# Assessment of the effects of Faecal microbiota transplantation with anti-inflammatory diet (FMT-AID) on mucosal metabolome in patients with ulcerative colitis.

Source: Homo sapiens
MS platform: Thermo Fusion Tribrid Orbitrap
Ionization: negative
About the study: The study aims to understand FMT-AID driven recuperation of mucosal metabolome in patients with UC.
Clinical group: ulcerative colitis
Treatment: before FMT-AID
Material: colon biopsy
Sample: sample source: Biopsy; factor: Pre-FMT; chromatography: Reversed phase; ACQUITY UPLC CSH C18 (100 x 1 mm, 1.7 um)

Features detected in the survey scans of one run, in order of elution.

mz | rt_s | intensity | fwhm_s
146.923 | 390 | 3.3e4 | 27
318.146 | 390 | 2.3e4 | 11
401.204 | 390 | 1.4e4 | 7
286.970 | 390 | 1.1e4 | 203
406.956 | 390 | 1.1e4 | 39
300.902 | 390 | 1.0e4 | 108
333.964 | 390 | 8.8e3 | 34
378.919 | 392 | 4.5e4 | 124
91.013 | 392 | 3.5e4 | 23
122.033 | 392 | 2.5e4 | 41
307.044 | 392 | 2.1e4 | 9
388.951 | 392 | 1.4e4 | 37
89.034 | 392 | 1.2e4 | 30
142.925 | 392 | 7.9e3 | 43
311.935 | 392 | 6.7e3 | 16
384.936 | 393 | 1.9e4 | 105
194.039 | 393 | 1.9e4 | 36
327.859 | 393 | 6.8e3 | 20
421.013 | 395 | 2.9e4 | 7
343.199 | 395 | 2.7e4 | 14
178.949 | 395 | 2.6e4 | 331
565.048 | 395 | 2.5e4 | 131
283.082 | 395 | 2.0e4 | 7
316.188 | 395 | 2.0e4 | 14
330.204 | 395 | 1.9e4 | 12
438.003 | 395 | 1.8e4 | 5
243.172 | 395 | 1.8e4 | 11
294.954 | 395 | 7.8e3 | 11
162.934 | 395 | 7.7e3 | 52
758.869 | 397 | 3.1e4 | 11
194.051 | 397 | 2.7e4 | 39
196.053 | 397 | 2.0e4 | 37
398.008 | 397 | 1.2e4 | 43
399.094 | 397 | 1.1e4 | 78
174.960 | 397 | 8.0e3 | 21
339.972 | 397 | 8.0e3 | 20
405.224 | 399 | 1.4e4 | 9
387.094 | 399 | 1.0e4 | 80
116.931 | 399 | 9.1e3 | 21
224.057 | 401 | 9.5e4 | 55
389.041 | 401 | 2.7e4 | 9
261.125 | 401 | 2.5e4 | 43
661.783 | 401 | 2.0e4 | 7
406.031 | 401 | 1.9e4 | 7
233.103 | 401 | 1.4e4 | 12
193.952 | 401 | 1.0e4 | 167
107.037 | 401 | 7.5e3 | 32
202.072 | 401 | 6.6e3 | 41
150.056 | 402 | 1.1e5 | 41
402.134 | 402 | 1.1e5 | 11
161.082 | 402 | 9.5e4 | 9
330.021 | 402 | 3.4e4 | 41
300.193 | 402 | 2.6e4 | 12
550.252 | 402 | 1.6e4 | 16
438.236 | 402 | 9.9e3 | 11
324.989 | 402 | 8.9e3 | 32
187.942 | 402 | 7.0e3 | 36
256.080 | 404 | 4.9e4 | 9
338.968 | 404 | 4.6e4 | 41
324.004 | 404 | 4.4e4 | 41
293.971 | 404 | 3.5e4 | 39
417.236 | 404 | 2.5e4 | 11
411.081 | 404 | 1.8e4 | 36
391.991 | 404 | 1.8e4 | 39
472.242 | 404 | 1.3e4 | 21
195.043 | 404 | 1.3e4 | 41
387.225 | 404 | 1.2e4 | 12
222.950 | 404 | 1.1e4 | 25
327.072 | 404 | 1.0e4 | 18
289.934 | 404 | 8.4e3 | 91
224.020 | 404 | 7.5e3 | 50
236.927 | 404 | 6.4e3 | 25
149.024 | 406 | 3.9e4 | 16
376.152 | 406 | 3.5e4 | 9
332.125 | 406 | 3.4e4 | 7
252.005 | 406 | 1.9e4 | 41
342.167 | 406 | 1.9e4 | 11
456.246 | 406 | 1.4e4 | 7
193.038 | 406 | 9.0e3 | 30
221.082 | 406 | 7.7e3 | 28
685.306 | 408 | 8.4e4 | 9
194.041 | 408 | 2.5e4 | 28
173.539 | 408 | 2.4e4 | 28
246.887 | 408 | 2.1e4 | 306
594.314 | 408 | 1.1e4 | 7
192.067 | 408 | 9.9e3 | 11
659.819 | 408 | 9.7e3 | 7
428.288 | 408 | 9.4e3 | 9
349.040 | 408 | 6.8e3 | 21
172.958 | 408 | 6.3e3 | 21
406.136 | 409 | 1.2e4 | 155
254.002 | 409 | 8.0e3 | 30
201.077 | 409 | 6.6e3 | 14
241.119 | 411 | 7.7e4 | 9
91.013 | 411 | 4.3e4 | 7
326.209 | 411 | 3.0e4 | 12
194.050 | 411 | 2.1e4 | 28
209.046 | 411 | 1.8e4 | 11
413.204 | 411 | 1.5e4 | 12
531.279 | 411 | 1.3e4 | 7
